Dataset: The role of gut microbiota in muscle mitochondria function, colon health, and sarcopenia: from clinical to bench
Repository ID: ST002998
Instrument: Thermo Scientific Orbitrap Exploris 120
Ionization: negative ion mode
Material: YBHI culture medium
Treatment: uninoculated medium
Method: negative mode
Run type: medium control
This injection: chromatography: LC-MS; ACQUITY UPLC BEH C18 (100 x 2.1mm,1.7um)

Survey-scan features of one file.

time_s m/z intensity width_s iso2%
14 217.0 6.2e6 3 5
14 203.0 6.0e6 3 -
14 143.0 5.1e6 4 -
14 293.2 3.8e6 3 19
14 201.0 3.1e6 3 -
15 187.0 6.9e7 3 16
15 293.0 1.7e7 3 4
15 321.0 3.8e6 3 -
15 226.0 3.5e6 3 -
15 173.0 3.1e6 3 -
16 311.2 3.2e7 2 7
16 325.2 3.0e7 3 5
16 339.2 2.7e7 3 4
16 309.0 2.4e7 3 -
16 297.2 1.5e7 3 4
16 212.0 4.2e6 3 -
17 240.0 1.5e7 3 -
18 127.0 1.1e7 3 -
18 158.1 1.1e8 3 1
18 239.1 1.4e7 3 -
18 242.0 4.5e6 3 21
18 83.0 3.7e6 3 -
19 144.0 1.4e7 3 2
19 182.0 8.1e6 3 8
19 301.1 7.0e6 3 4
19 315.1 6.2e6 2 10
19 137.0 4.9e6 2 -
20 129.1 3.7e7 2 -
20 255.2 3.2e7 2 -
20 283.3 2.4e7 2 -
20 121.0 2.2e7 3 -
20 111.0 1.8e7 3 8
20 228.1 7.1e6 3 -
20 199.2 7.0e6 2 -
20 281.2 6.4e6 2 -
20 293.2 6.2e6 2 8
20 242.2 5.7e6 4 17
20 527.3 3.9e6 2 -
20 276.1 3.3e6 2 -
20 318.2 3.2e6 2 5
20 166.1 3.2e6 2 -
20 171.1 7.3e6 2 -
20 157.1 6.9e6 3 -
21 147.0 6.6e6 3 -
21 275.1 3.7e6 3 -
22 260.1 2.0e7 4 -
22 519.2 1.2e7 3 -
24 87.0 1.8e7 5 -
25 182.0 1.0e7 3 -
26 255.2 4.8e7 2 -
26 283.3 3.1e7 3 4
26 258.0 2.0e7 3 -
26 240.0 9.3e6 2 -
26 281.2 6.6e6 3 -
26 151.0 9.8e6 3 -
26 282.1 7.9e6 3 -
26 155.1 6.8e6 3 -
26 247.0 3.8e6 3 -
26 126.9 3.4e6 2 -
26 102.0 3.2e6 3 -
27 171.1 3.3e7 2 3
27 287.1 2.2e7 3 -
27 228.1 2.1e7 2 -
27 199.2 1.8e7 2 -
27 149.0 1.7e7 3 -
27 242.1 1.4e7 2 -
27 184.1 8.5e6 2 -
27 298.2 8.4e6 2 -
27 108.0 6.6e6 3 -
27 163.0 5.5e6 3 -
27 198.1 5.4e6 3 -
27 225.1 3.4e6 4 -
27 197.0 3.3e6 3 -
27 231.1 3.1e6 2 -
28 180.1 6.5e6 3 -
28 95.0 4.6e6 3 -
28 179.1 4.1e6 3 -
28 259.1 4.2e8 5 3
28 129.1 1.9e8 3 3
28 519.2 7.3e7 5 6
28 275.1 2.3e7 3 -
28 157.1 2.1e7 3 -
28 293.2 2.0e7 3 3
28 309.1 1.3e7 3 -
28 535.3 1.1e7 3 -
28 569.2 6.1e6 3 -
28 233.0 3.8e6 3 -
29 241.1 8.4e6 2 -
30 203.1 7.4e6 3 -
30 213.1 5.8e6 3 -
30 318.2 5.2e6 3 -
30 305.0 3.2e6 3 -
30 80.9 5.4e7 4 -
30 78.9 4.8e7 4 -
30 348.1 1.2e7 3 -
30 256.1 8.1e6 3 -
30 143.1 7.0e6 2 -
30 287.1 4.7e6 5 -
30 553.2 3.7e6 3 -
30 428.1 3.3e6 3 -
32 242.1 1.3e7 3 -
32 234.1 7.6e6 5 -
32 124.0 6.0e6 3 -
32 190.1 5.0e6 5 -
33 115.0 1.5e7 5 -
33 286.1 6.0e6 3 -
33 527.3 5.3e6 7 7
33 290.2 5.1e6 3 -
33 153.1 5.0e6 4 -
34 169.1 7.2e7 3 -
34 199.1 3.8e7 3 -
34 187.1 5.4e6 3 -
34 125.0 3.8e6 3 -
34 155.1 3.6e6 3 -
34 167.1 3.1e6 4 -
34 200.1 2.0e7 6 -
34 156.1 9.2e6 7 -
34 195.0 4.5e6 4 -
34 281.1 3.3e6 4 -
35 203.1 2.6e7 3 -
36 233.1 2.1e7 5 -
36 325.1 1.2e7 3 -
36 218.0 4.4e6 6 -
36 164.0 4.2e6 5 -
36 269.1 4.1e6 7 -
37 188.0 4.0e6 3 -
37 232.0 3.2e6 3 -
38 111.0 2.1e8 3 2
38 230.1 1.4e7 3 -
38 262.1 9.1e6 3 -
38 245.0 7.7e6 3 -
38 283.1 7.7e6 5 -
38 299.2 5.9e6 4 -
38 238.1 5.6e6 4 -
38 244.0 3.8e6 3 -
38 344.1 3.5e6 6 -
38 101.0 1.2e7 7 -
38 356.1 5.4e6 3 -
38 134.0 3.1e6 3 -
39 186.1 1.6e7 7 -
39 272.1 1.6e7 3 -
39 142.1 7.0e6 7 -
39 242.1 6.0e6 3 -
39 187.1 5.1e6 3 -
39 217.1 5.0e6 3 -
39 155.1 4.2e6 3 -
39 185.1 3.7e6 8 -
40 226.1 1.8e8 3 3
40 129.0 7.4e6 5 -
40 260.1 4.5e7 3 -
40 219.1 3.1e7 4 -
40 153.1 1.1e7 4 -
41 165.1 1.8e7 6 -
41 183.1 6.1e6 4 -
41 73.0 5.5e6 4 -
41 285.2 3.4e6 10 -
41 71.0 3.3e6 4 -
42 240.1 8.7e7 5 -
42 263.1 7.7e6 4 -
42 269.0 3.5e6 3 -
42 491.1 3.4e6 3 -
43 295.1 4.7e7 4 3
43 235.1 1.7e7 4 -
43 168.1 1.1e8 6 -
43 249.1 1.6e7 4 -
43 150.1 1.2e7 6 -
43 274.1 9.1e6 4 -
43 166.1 7.5e6 7 -
45 162.1 4.4e6 5 -
45 216.1 6.7e6 10 -
45 215.1 5.2e6 9 -
47 244.1 2.6e7 4 -
47 212.1 2.3e7 4 4
47 131.1 1.4e7 7 -
47 153.1 8.5e6 4 -
47 121.0 8.3e6 6 -
47 183.1 5.7e6 4 -
47 234.1 6.5e6 10 -
48 87.0 2.2e8 2 -
50 87.0 8.2e8 3 -
51 387.1 8.8e6 5 3
51 161.1 4.2e6 13 -
51 271.1 9.0e6 3 -
52 87.0 7.6e8 3 -
53 201.0 3.6e6 14 -
53 362.1 3.6e6 5 -
54 274.1 1.0e7 4 -
54 210.1 7.2e6 5 -
55 428.2 3.4e6 9 8
57 87.0 9.0e8 7 1
57 197.0 1.1e7 16 -
58 95.0 2.7e7 8 -
59 375.1 1.1e7 5 4
59 249.1 7.4e6 3 -
59 503.1 5.5e6 6 -
59 292.1 4.5e6 5 -
59 361.0 3.6e6 5 -
61 87.0 6.6e8 4 -
61 321.1 1.4e7 6 -
62 233.1 5.1e7 5 -
